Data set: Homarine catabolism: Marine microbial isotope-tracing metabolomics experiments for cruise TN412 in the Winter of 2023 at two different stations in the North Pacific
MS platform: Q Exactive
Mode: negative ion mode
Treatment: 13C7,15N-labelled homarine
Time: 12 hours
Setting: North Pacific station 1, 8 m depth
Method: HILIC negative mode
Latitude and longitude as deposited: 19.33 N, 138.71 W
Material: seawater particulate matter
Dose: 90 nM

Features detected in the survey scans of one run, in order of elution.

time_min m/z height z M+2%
14.89 129.091 6.1e4 - -
14.90 71.013 4.8e4 - -
14.96 91.021 1.2e5 - -
14.96 252.921 1.0e5 - -
14.96 61.027 6.8e4 - -
14.98 176.932 8.5e4 - -
14.98 200.986 8.0e4 - -
14.98 61.036 7.0e4 - -
14.98 237.124 4.8e4 - -
15.01 249.977 2.4e5 - -
15.07 532.769 4.0e5 - -
15.07 213.073 3.9e5 - -
15.07 61.017 3.6e5 - -
15.09 100.959 4.9e5 - -
15.09 138.937 4.7e5 - -
15.10 135.944 2.8e5 - -
15.13 96.888 3.7e5 - -
15.15 217.897 4.3e5 - -
15.16 148.051 5.1e5 - -
15.16 97.030 3.9e5 - -
15.18 157.015 5.0e5 - -
15.18 198.919 3.4e5 - -
15.19 95.951 3.5e5 - -
15.24 123.842 2.6e5 - -
15.25 96.870 3.3e5 - -
15.25 174.937 3.3e5 - -
15.27 81.952 4.3e5 - -
15.27 213.073 2.7e5 - -
15.28 214.081 2.0e5 - -
15.30 93.033 2.5e5 - -
15.30 249.977 2.3e5 - -
15.30 97.030 2.2e5 - -
15.33 61.115 3.2e5 - -
15.34 255.233 2.4e5 - -
15.36 115.075 3.1e5 - -
15.36 135.944 2.3e5 - -
15.40 110.035 4.5e5 - -
15.40 108.019 4.2e5 - -
15.40 69.008 3.8e5 - -
15.40 111.055 3.3e5 - -
15.40 87.044 2.9e5 - -
15.40 152.917 2.6e5 - -
15.40 98.024 2.6e5 - -
15.40 75.008 2.5e5 - -
15.40 134.071 1.8e5 - -
15.40 92.049 1.3e5 - -
15.40 152.046 1.2e5 - -
15.42 138.066 1.7e5 - -
15.43 61.017 3.3e5 - -
15.43 61.027 1.2e5 - -
15.45 61.036 1.1e5 - -
15.45 76.969 1.0e5 - -
15.47 434.815 1.1e5 - -
15.50 163.062 5.1e5 - -
15.50 150.067 4.3e5 - -
15.50 95.024 4.3e5 - -
15.50 107.024 3.8e5 - -
15.50 159.067 3.7e5 - -
15.50 124.051 3.0e5 - -
15.50 162.067 2.8e5 - -
15.50 86.024 2.7e5 - -
15.50 149.046 2.1e5 - -
15.50 160.051 1.9e5 - -
15.50 96.056 1.8e5 - -
15.50 84.019 1.4e5 - -
15.50 164.046 1.3e5 - -
15.50 139.050 1.2e5 - -
15.50 101.023 1.1e5 - -
15.50 160.062 1.1e5 - -
15.50 94.004 8.3e4 - -
15.50 142.040 7.6e4 - -
15.50 203.094 6.4e4 - -
15.51 82.040 5.3e5 - -
15.51 130.040 4.9e5 - -
15.51 121.051 4.7e5 - -
15.51 134.035 4.6e5 - -
15.51 81.045 4.5e5 - -
15.51 133.051 4.4e5 - -
15.51 118.040 4.1e5 - -
15.51 123.055 4.0e5 - -
15.51 157.051 3.9e5 - -
15.51 93.008 3.8e5 - -
15.51 171.067 3.5e5 - -
15.51 175.062 3.4e5 - -
15.51 147.067 2.9e5 - -
15.51 121.040 2.5e5 - -
15.51 144.056 2.2e5 - -
15.51 186.078 2.1e5 - -
15.51 133.040 1.9e5 - -
15.51 116.024 1.8e5 - -
15.51 187.062 1.7e5 - -
15.51 325.849 1.5e5 - -
15.51 173.083 1.5e5 - -
15.51 172.062 1.5e5 - -
15.51 202.073 1.4e5 - -
15.51 146.072 1.4e5 - -
15.51 214.081 1.4e5 - -
15.51 146.035 1.3e5 - -
15.51 158.046 1.2e5 - -
15.51 115.029 1.0e5 - -
15.51 183.067 9.7e4 - -
15.51 161.083 9.0e4 - -
15.51 185.083 8.3e4 - -
15.51 162.078 7.2e4 - -
15.51 85.028 7.1e4 - -
15.51 151.051 5.6e4 - -
15.53 434.801 1.9e5 - -
15.53 61.018 1.8e5 - -
15.53 435.801 1.8e5 - -
15.55 326.848 1.2e5 - -
15.55 276.866 9.0e4 - -
15.55 337.834 8.4e4 - -
15.55 196.885 8.1e4 - -
15.55 385.818 7.8e4 - -
15.55 376.814 5.2e4 - -
15.55 238.879 5.0e4 - -
15.56 216.089 8.8e4 - -
15.58 95.024 3.5e5 - -
15.58 108.019 2.7e5 - -
15.58 161.046 1.5e5 - -
15.58 190.073 1.2e5 - -
15.58 336.834 1.1e5 - -
15.58 135.055 1.1e5 - -
15.58 256.877 1.0e5 - -
15.58 184.062 9.7e4 - -
15.58 174.067 9.4e4 - -
15.58 176.932 8.6e4 - -
15.58 201.078 7.1e4 - -
15.58 205.073 6.3e4 - -
15.58 143.035 6.0e4 - -
15.58 94.040 5.3e4 - -
15.58 80.916 5.0e4 - -
15.59 135.030 8.7e4 - -
15.59 92.032 7.6e4 - -
15.59 164.082 5.8e4 - -
15.59 107.037 5.6e4 - -
15.59 154.965 4.6e4 - -
15.59 227.881 4.1e4 - -
15.59 179.057 4.1e4 - -
15.64 116.927 2.2e5 - -
15.66 186.958 5.0e4 - -
15.67 128.967 1.9e5 - -
15.69 248.905 4.3e4 - -
15.72 103.998 1.2e5 - -
15.76 75.993 3.1e5 - -
15.76 78.918 4.9e4 - -
15.80 98.966 5.1e4 - -
15.81 96.969 1.1e5 - -
15.81 237.124 4.6e4 - -
15.83 254.919 5.6e4 - -
15.83 210.908 4.0e4 - -
15.84 61.017 2.0e5 - -
15.88 196.928 6.0e4 - -
15.91 253.923 4.5e4 - -
15.92 132.056 2.4e5 - -
15.92 194.930 1.9e5 - -
15.92 120.056 1.3e5 - -
15.92 252.921 1.1e5 - -
15.92 157.051 8.9e4 - -
15.92 111.055 8.0e4 - -
15.92 210.059 7.4e4 - -
15.92 234.923 5.8e4 - -
15.92 292.914 4.6e4 - -
15.92 134.960 4.3e4 - -
15.94 92.024 2.4e5 - -
15.94 68.013 2.3e5 - -
15.94 145.051 2.2e5 - -
15.94 81.045 1.5e5 - -
15.94 66.009 1.5e5 - -
15.94 123.055 1.4e5 - -
15.94 82.029 1.4e5 - -
15.94 95.024 1.2e5 - -
15.94 122.035 1.2e5 - -
15.94 108.019 1.2e5 - -
15.94 107.024 9.5e4 - -
15.94 110.035 8.6e4 - -
15.94 125.035 6.6e4 - -
15.94 137.035 6.4e4 - -
15.94 111.019 5.7e4 - -
15.94 67.029 5.0e4 - -
15.94 96.008 4.3e4 - -
15.99 175.024 2.8e5 - -
16.04 166.054 1.5e5 - -
16.05 150.067 8.2e4 - -
16.07 118.040 8.8e4 - -
16.07 65.997 7.9e4 - -
16.07 93.008 6.8e4 - -
16.07 146.072 4.8e4 - -
16.07 177.078 4.8e4 - -
16.07 76.987 4.7e4 - -
16.07 116.024 4.6e4 - -
16.07 160.051 4.2e4 - -
16.08 107.035 5.0e5 - -
16.08 132.056 2.4e5 - -
16.08 145.051 2.0e5 - -
16.08 120.056 1.7e5 - -
16.08 148.051 1.6e5 - -
16.08 163.062 1.5e5 - -
16.08 122.035 1.4e5 - -
16.08 134.035 1.4e5 - -
